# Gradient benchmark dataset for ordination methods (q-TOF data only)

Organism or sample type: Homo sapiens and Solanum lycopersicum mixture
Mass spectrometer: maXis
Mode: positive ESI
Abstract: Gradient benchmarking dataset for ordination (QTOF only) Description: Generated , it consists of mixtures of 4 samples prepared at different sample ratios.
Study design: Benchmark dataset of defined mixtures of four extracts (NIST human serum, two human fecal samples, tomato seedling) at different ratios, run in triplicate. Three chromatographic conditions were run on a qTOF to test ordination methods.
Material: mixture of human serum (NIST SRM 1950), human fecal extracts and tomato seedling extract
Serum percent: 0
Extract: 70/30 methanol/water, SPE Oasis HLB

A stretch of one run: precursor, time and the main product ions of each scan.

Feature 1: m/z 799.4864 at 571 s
strong (>30%): 331.1895 491.2599 781.4490 782.4496
medium (5-30%): 492.2600 531.2562 549.2633 701.3841 702.3954 783.4579

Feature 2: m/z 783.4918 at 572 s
strong (>30%): 184.0751 507.2591 519.2927
medium (5-30%): 109.1012 213.1641 335.2332 491.2641 508.2617 520.3109 533.2672

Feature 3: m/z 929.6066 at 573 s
strong (>30%): 269.1741 313.2736 507.4030
medium (5-30%): 173.0449 275.1952 314.2769 413.2170 414.2141 508.4076 651.4510

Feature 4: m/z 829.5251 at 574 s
strong (>30%): 333.1956 519.2947 520.2946 551.2806
medium (5-30%): 184.0746 313.2680 507.4029 552.2827 566.5607 827.4903

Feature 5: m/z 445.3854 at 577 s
strong (>30%): 149.0957 165.0917 191.1070 205.1226
medium (5-30%): 121.1001 151.0748 163.1149 177.0896 189.0925 203.1055

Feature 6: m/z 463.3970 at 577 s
strong (>30%): 165.0899
medium (5-30%): 149.0948 163.1113 166.0944 177.0910 191.1069 203.1072 205.1222 219.1370 427.3569

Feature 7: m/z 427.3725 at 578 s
strong (>30%): 165.0903
medium (5-30%): 137.0950 149.0959 163.1097 166.0939 175.1113 177.0894 191.1060 203.1071 205.1215

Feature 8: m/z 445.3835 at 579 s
strong (>30%): 165.0908
medium (5-30%): 149.0964 163.1123 166.0927 177.0906 191.1065 203.1075 205.1236 219.1348 231.1373

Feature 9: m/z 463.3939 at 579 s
strong (>30%): 165.0910
medium (5-30%): 149.0964 163.1116 166.0947 177.0909 191.1072 203.1075 205.1231 219.1385 427.3575

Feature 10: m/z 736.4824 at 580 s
strong (>30%): 165.0906 179.0490 233.0595 308.0922
medium (5-30%): 162.0213 166.0973 245.0585 309.0951 310.0960 556.4546

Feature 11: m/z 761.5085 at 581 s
strong (>30%): 219.1744 307.2270 581.4183
medium (5-30%): 121.0993 220.1753 275.2007 308.2325 330.0764 349.2404 582.4247

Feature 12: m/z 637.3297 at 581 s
strong (>30%): 337.0230 393.0854 525.1837 581.2421
medium (5-30%): 147.1167 469.1116 526.1816 552.2750 582.2471 583.2479

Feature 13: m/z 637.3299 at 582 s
strong (>30%): 337.0233 393.0862 525.1795 581.2416 582.2437
medium (5-30%): 147.1156 394.0891 469.1153 526.1820 552.2738

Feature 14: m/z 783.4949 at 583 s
strong (>30%): 315.1935 491.2614 507.2584
medium (5-30%): 184.0719 335.2545 492.2606 508.2674 519.2933 533.2705 534.2792

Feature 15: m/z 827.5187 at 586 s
strong (>30%): 184.0707 305.9787 335.2631 519.2917 520.3063 566.5370
medium (5-30%): 549.2521 550.2654 551.2875 567.5681

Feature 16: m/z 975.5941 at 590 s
strong (>30%): 263.1315 681.3486 682.3381 697.3430

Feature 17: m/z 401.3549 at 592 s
strong (>30%): 137.0595 177.0902
medium (5-30%): 109.0634 138.0607 163.0752 191.1068
weak (<5%): 121.0646 178.0923 184.0727 247.9321

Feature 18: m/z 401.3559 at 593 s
strong (>30%): 137.0587 177.0902
medium (5-30%): 138.0620 163.0747 191.1062
weak (<5%): 109.0639 121.0658 149.0947 151.0747 178.0942

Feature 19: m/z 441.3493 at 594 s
strong (>30%): 158.0344 305.2818
medium (5-30%): 132.9736 159.0379 165.0965 179.0111 199.0713 200.0764 213.0898 306.2860

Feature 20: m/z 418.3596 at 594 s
strong (>30%): 136.0513 137.0588 177.0912 400.3340
medium (5-30%): 138.0646 150.0675 175.0730 178.0942 191.1079 401.3350

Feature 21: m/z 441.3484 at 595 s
strong (>30%): 158.0336 305.2816
medium (5-30%): 159.0399 160.0466 176.0444 199.0731 200.0805 306.2854
weak (<5%): 165.0941 422.3218

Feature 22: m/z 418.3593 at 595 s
strong (>30%): 136.0509 137.0587 177.0905 400.3329
medium (5-30%): 138.0665 150.0666 163.0746 175.0737 178.0952 401.3358

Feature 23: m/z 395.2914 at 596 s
strong (>30%): 173.0102 174.9890 177.0056 189.0051 203.0199
medium (5-30%): 148.9639 176.9892 185.0139 191.0022 199.0256

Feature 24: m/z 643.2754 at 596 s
strong (>30%): 147.1163 485.3643 537.2194 611.2430 640.4179 641.4379

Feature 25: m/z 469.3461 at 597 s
strong (>30%): 187.0363
medium (5-30%): 188.0405 213.0892
weak (<5%): 109.0976 205.0502 399.7909

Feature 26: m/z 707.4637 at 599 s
strong (>30%): 184.0728
medium (5-30%): 185.0769 193.1225 211.1337 335.2579
weak (<5%): 124.9990 186.0780 285.1750 336.2646 545.3852

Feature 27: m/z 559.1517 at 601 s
strong (>30%): 223.0665 224.0690 225.0531 226.0646 287.0093 299.1585 301.0674 357.0753 411.1760

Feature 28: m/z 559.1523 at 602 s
strong (>30%): 223.0618 225.0423 226.0460 227.0421 286.0089 287.0096 299.0605 301.0645 357.0711 358.0727

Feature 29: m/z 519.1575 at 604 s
strong (>30%): 149.0426 167.0550 299.0621 344.9762
medium (5-30%): 225.0386 239.0970 281.0493 283.0311 300.0610 359.0295

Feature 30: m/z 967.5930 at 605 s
strong (>30%): 146.0812 405.1335 659.3339 711.3240 827.4883 828.4872

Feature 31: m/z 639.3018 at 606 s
strong (>30%): 565.2445 566.2469
medium (5-30%): 465.2292 480.2502 481.2588 503.2456 521.2548 567.2452 580.2709 607.2569

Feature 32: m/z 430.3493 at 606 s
strong (>30%): 120.0813
medium (5-30%): 97.0263 121.0839 135.1169 145.9765 149.0573 166.0893 322.1462 427.3002

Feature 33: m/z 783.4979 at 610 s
strong (>30%): 184.0737 505.2429 519.2920
medium (5-30%): 121.0976 151.1122 287.1650 369.1399 506.2500 520.3036 781.4496

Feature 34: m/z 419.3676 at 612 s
strong (>30%): 137.0596 177.0914 191.1071
medium (5-30%): 138.0651 163.0757 178.0965
weak (<5%): 136.0480 149.0947 192.1115 400.3299

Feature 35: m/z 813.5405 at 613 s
strong (>30%): 519.2943 535.2859
medium (5-30%): 184.0743 259.2060 520.2932 521.3058 536.2963 795.5021 810.5033 811.4898

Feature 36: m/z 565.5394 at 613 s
strong (>30%): 135.1154 247.2428 265.2523
medium (5-30%): 109.1012 121.0995 149.1335 163.1486 177.1671 191.1800 266.2567

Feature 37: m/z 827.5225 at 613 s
strong (>30%): 519.2941 549.2656
medium (5-30%): 331.1887 427.1513 520.2997 521.3025 550.2647 571.4796 809.4755 810.4867

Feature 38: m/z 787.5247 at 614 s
strong (>30%): 493.2751 784.4706 785.4828
medium (5-30%): 184.0747 335.2514 491.2570 507.1672 509.2784 519.2962 535.2880

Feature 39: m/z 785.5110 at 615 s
strong (>30%): 491.2610 535.2872 783.4539
medium (5-30%): 317.2062 381.3008 492.2646 493.2713 507.1703 519.2952 536.2874

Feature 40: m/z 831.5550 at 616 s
strong (>30%): 184.0766 551.2834 571.4697 828.4946 829.5059
medium (5-30%): 241.1940 427.1558 521.3074 552.2840 573.4796

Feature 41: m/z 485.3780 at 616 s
strong (>30%): 154.9519 203.0669 222.0491 283.2652 482.3681 483.3368

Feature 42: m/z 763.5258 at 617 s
strong (>30%): 307.2267
medium (5-30%): 119.0846 121.0999 135.1180 215.1803 259.2053 277.2177 308.2319 351.2521 583.4367

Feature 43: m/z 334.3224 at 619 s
strong (>30%): 91.0543 93.0699 109.0997 110.0609 152.1115 154.1217 168.1394
medium (5-30%): 107.0859 109.0645 278.2469

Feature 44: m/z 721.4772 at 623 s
strong (>30%): 184.0730 465.2064 466.2094 497.3080 498.3119
medium (5-30%): 223.0962 239.2365 247.1366 339.2254 542.4783

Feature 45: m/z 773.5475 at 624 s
strong (>30%): 259.2049 333.2422 335.2577 611.4652 612.4704
medium (5-30%): 147.1174 171.1152 241.1941 261.2213 336.2618

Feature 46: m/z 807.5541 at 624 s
strong (>30%): 184.0715 335.2552 805.4592
medium (5-30%): 124.9969 259.2028 315.2316 333.2405 497.3155 804.4929 805.5085

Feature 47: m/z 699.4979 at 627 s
strong (>30%): 184.0736 281.1755 313.2741 519.4092
medium (5-30%): 147.1169 171.1143 207.1392 314.2800 520.4086 622.0290

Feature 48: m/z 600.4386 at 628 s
strong (>30%): 165.0905 221.1533
medium (5-30%): 145.0997 181.1240 203.1428 222.1580 234.1619 287.1993 340.2370 440.2920

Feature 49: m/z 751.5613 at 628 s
strong (>30%): 259.2068 313.2720 333.2395
medium (5-30%): 105.0700 149.1334 159.1174 161.1320 171.1157 241.1930 314.2800

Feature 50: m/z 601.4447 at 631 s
strong (>30%): 165.0911 203.1430 221.1538
medium (5-30%): 145.1009 147.0798 222.1576 247.1698 287.2005 340.2395 440.2914

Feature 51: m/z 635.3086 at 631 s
strong (>30%): 575.2664 576.2679
medium (5-30%): 475.2091 501.2279 547.2714 548.2656 589.2451 603.2636 607.2950 608.2899

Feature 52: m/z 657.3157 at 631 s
strong (>30%): 511.2693 537.2479 538.2571 553.2747 581.2762 597.2753 598.2764 613.3011 625.2637 626.2669

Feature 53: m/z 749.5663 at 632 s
strong (>30%): 149.1343 161.1300 241.1969 259.2061 313.2730 333.2426
medium (5-30%): 159.1192 171.1172 199.1507 747.5047

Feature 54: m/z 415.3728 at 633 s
strong (>30%): 151.0750 191.1061
medium (5-30%): 152.0791 177.0910 205.1225
weak (<5%): 123.0795 135.0789 161.1315 192.1093 273.2214

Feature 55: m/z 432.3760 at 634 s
strong (>30%): 151.0751 414.3504
medium (5-30%): 150.0673 152.0788 191.1059 192.1073 415.3528
weak (<5%): 164.0823 177.0887 189.0920

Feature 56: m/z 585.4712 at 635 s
strong (>30%): 109.1003 133.1006 145.1018 147.1159 149.1309 159.1163 171.1164 175.1471 335.2567 567.4427

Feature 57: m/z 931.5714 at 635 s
strong (>30%): 653.3174 681.3477
medium (5-30%): 335.2542 347.1055 454.3413 654.3174 682.3455 769.4887

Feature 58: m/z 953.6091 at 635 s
strong (>30%): 597.4066 659.3695 697.3438 699.3378 791.5342 951.6030
medium (5-30%): 157.1002 274.9702 277.2185 787.5554

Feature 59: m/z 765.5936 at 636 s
strong (>30%): 355.2628 357.2798
medium (5-30%): 245.1533 309.2564 337.2513 356.2663 358.2816 373.2733 729.5488 730.5564

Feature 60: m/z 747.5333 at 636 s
strong (>30%): 307.2253 335.2576 357.2794
medium (5-30%): 145.1016 149.1342 215.1802 261.2220 308.2303 358.2831 585.4535

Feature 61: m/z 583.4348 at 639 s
strong (>30%): 145.1008 165.0908 203.1443 221.1550
medium (5-30%): 109.1001 135.1127 173.1325 187.1488 197.1370 222.1604

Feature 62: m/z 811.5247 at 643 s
strong (>30%): 184.0713 399.3319 519.2972 533.2712
medium (5-30%): 185.0782 315.1984 381.3127 520.2894 534.2814 808.5278

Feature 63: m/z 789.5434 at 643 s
strong (>30%): 219.1746 275.1992 335.2583 609.4505
medium (5-30%): 133.0992 184.0745 220.1783 336.2570 349.2378 610.4545

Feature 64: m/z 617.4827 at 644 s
strong (>30%): 151.1130 163.1143 181.1258 393.9671 415.9659 477.9946 540.0058 558.0156
medium (5-30%): 145.0979 476.0030

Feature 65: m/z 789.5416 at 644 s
strong (>30%): 219.1744 275.2004 335.2579 609.4533
medium (5-30%): 133.1006 220.1783 276.2040 336.2640 349.2371 610.4562

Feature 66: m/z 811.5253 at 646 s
strong (>30%): 315.1918 519.2928 520.2952 533.2720
medium (5-30%): 184.0728 219.1764 335.2634 534.2708 649.4423 808.5132

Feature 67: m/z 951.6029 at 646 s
strong (>30%): 659.3771 695.3390 789.5074 811.4917 812.5005
medium (5-30%): 109.1018 181.0929 335.2473 659.3378 696.3370

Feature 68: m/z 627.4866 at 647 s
strong (>30%): 219.1742 546.2593 547.2625 574.2537 606.2800 624.0339 624.2935
medium (5-30%): 335.2611 607.2893 625.2905

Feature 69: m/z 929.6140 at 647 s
strong (>30%): 275.2003 313.2758 349.2354 587.4677 588.4680
medium (5-30%): 179.1441 219.1773 257.1980 276.2035 314.2791

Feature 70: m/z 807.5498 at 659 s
strong (>30%): 184.0728
medium (5-30%): 283.0208 301.1550 333.2059 497.3167 551.2855 805.5015
weak (<5%): 411.2234 461.1859 804.4767

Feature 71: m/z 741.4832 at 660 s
strong (>30%): 491.2617 492.2664 629.4365 630.4313
medium (5-30%): 175.1087 184.0755 277.1808 317.1698 335.1877 613.4612

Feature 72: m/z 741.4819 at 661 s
strong (>30%): 491.2613
medium (5-30%): 277.1793 307.2309 492.2591 629.4419 630.4435
weak (<5%): 121.0975 308.2302 469.2766 493.2669

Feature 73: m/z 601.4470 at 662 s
strong (>30%): 165.0901 221.1530
medium (5-30%): 145.1009 181.1224 203.1415 222.1555 247.1688 287.1999 325.2171 340.2384

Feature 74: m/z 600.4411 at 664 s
strong (>30%): 165.0899 203.1420 221.1543
medium (5-30%): 157.1019 159.1171 160.0867 163.1103 171.1181 197.1309 222.1586

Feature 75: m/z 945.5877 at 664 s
strong (>30%): 454.3460 641.3726 667.3282 668.3344 681.3527

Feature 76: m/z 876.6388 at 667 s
strong (>30%): 262.2535
medium (5-30%): 250.2526 263.2529 272.2616 280.2615 516.4764 517.4783 534.4872 535.4913 696.5406

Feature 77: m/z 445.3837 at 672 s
strong (>30%): 165.0903
medium (5-30%): 149.0949 164.0821 166.0954 177.0903 191.1068 203.1070 205.1226 428.3652 429.3670

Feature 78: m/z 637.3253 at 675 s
strong (>30%): 559.2710 560.2798 619.2903
medium (5-30%): 485.2317 549.2863 561.2722 587.2646 588.2703 620.2924 621.2969

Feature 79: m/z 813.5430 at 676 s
strong (>30%): 519.2947 520.2961 521.3138 535.2880
medium (5-30%): 184.0741 205.1325 317.2096 335.2547 536.3043 811.5468

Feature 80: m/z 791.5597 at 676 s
strong (>30%): 277.2146 335.2558
medium (5-30%): 133.1001 179.1426 259.2058 261.2206 336.2597 351.2519 611.4619 612.4712

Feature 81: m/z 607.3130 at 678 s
strong (>30%): 547.2697 548.2751
medium (5-30%): 459.2134 460.2244 461.2337 462.2395 505.2192 519.2411 549.2748 575.2636

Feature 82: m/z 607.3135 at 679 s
strong (>30%): 547.2693 548.2726
medium (5-30%): 459.2176 460.2252 461.2324 549.2760 575.2648 579.2968
weak (<5%): 447.2171 505.2226

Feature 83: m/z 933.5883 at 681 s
strong (>30%): 277.2179 313.2719 351.2530 589.4841 590.4849 629.2724 655.3280 681.3427
medium (5-30%): 179.1434 656.3383

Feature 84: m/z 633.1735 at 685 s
strong (>30%): 223.0643 225.0642 287.0089 299.0615 300.0643 301.0642 355.0690 356.0702 357.0656 358.0735

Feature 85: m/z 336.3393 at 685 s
strong (>30%): 98.0589 196.1680 280.2655
medium (5-30%): 100.0777 107.0832 112.0763 152.1046 240.2274 263.2367 281.2653

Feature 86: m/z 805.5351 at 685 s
strong (>30%): 184.0726 497.3095
medium (5-30%): 124.9978 186.0648 335.2604 468.3514 486.2734 497.2734 549.2665 802.5338

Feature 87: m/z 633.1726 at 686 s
strong (>30%): 223.0635 224.0636 225.0518 285.0120 299.0616 301.0588 355.0714 356.0715 357.0693 358.0710

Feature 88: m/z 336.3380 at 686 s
strong (>30%): 95.0841 280.2628
medium (5-30%): 98.0587 100.0750 109.1014 126.0927 154.1204 182.1556 212.2397 263.2370

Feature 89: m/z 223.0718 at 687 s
strong (>30%): 169.0371 191.0017 207.0319 209.0096
medium (5-30%): 155.9770 192.0028 208.0382 210.0096 211.0112 214.9855

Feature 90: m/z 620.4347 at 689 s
strong (>30%): 477.9901 540.0067 558.0182
medium (5-30%): 331.9560 393.9718 413.9785 415.9736 455.9872 475.9945 541.0095

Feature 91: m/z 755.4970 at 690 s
strong (>30%): 184.0730
medium (5-30%): 491.2600 492.2653 505.2780
weak (<5%): 124.9997 293.2142 338.2761 493.2629 629.4257 630.4446

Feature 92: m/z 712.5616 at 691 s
strong (>30%): 260.2365
medium (5-30%): 232.2176 244.2157 248.2277 261.2365 278.2494 279.2454 304.2648 514.4631 532.4775

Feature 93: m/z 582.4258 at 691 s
strong (>30%): 145.0979 273.1841 337.2159 352.2399
medium (5-30%): 119.0861 143.0866 157.0998 171.1184 183.1159 197.1329

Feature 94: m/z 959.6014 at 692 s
strong (>30%): 681.3450 682.3485
medium (5-30%): 261.2178 519.3278 681.2090 681.2601 683.3505 789.5906 797.5053 798.5159

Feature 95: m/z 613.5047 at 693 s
strong (>30%): 135.1153 147.1154 149.1308 161.1306 173.1322 259.2043 261.2223 335.2591 337.2741 595.4716

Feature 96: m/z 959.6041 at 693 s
strong (>30%): 681.3464 682.3489
medium (5-30%): 335.2570 336.2653 519.2948 683.3488 797.5125

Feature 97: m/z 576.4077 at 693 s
strong (>30%): 133.0850 537.3038 538.3104
medium (5-30%): 135.1053 177.1110 320.2267 347.1422 377.2298 459.2698 573.4439

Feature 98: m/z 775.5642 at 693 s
strong (>30%): 335.2582
medium (5-30%): 135.1165 147.1165 161.1314 243.2149 261.2211 336.2622 337.2697 369.2422 613.4775

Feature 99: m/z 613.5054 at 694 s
strong (>30%): 121.0996 135.1164 147.1165 161.1317 173.1319 259.2059 261.2222 335.2586 337.2731 595.4719

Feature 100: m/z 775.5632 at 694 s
strong (>30%): 335.2589
medium (5-30%): 109.1006 135.1155 173.1314 259.2054 261.2215 262.2267 336.2619 337.2711 613.4832
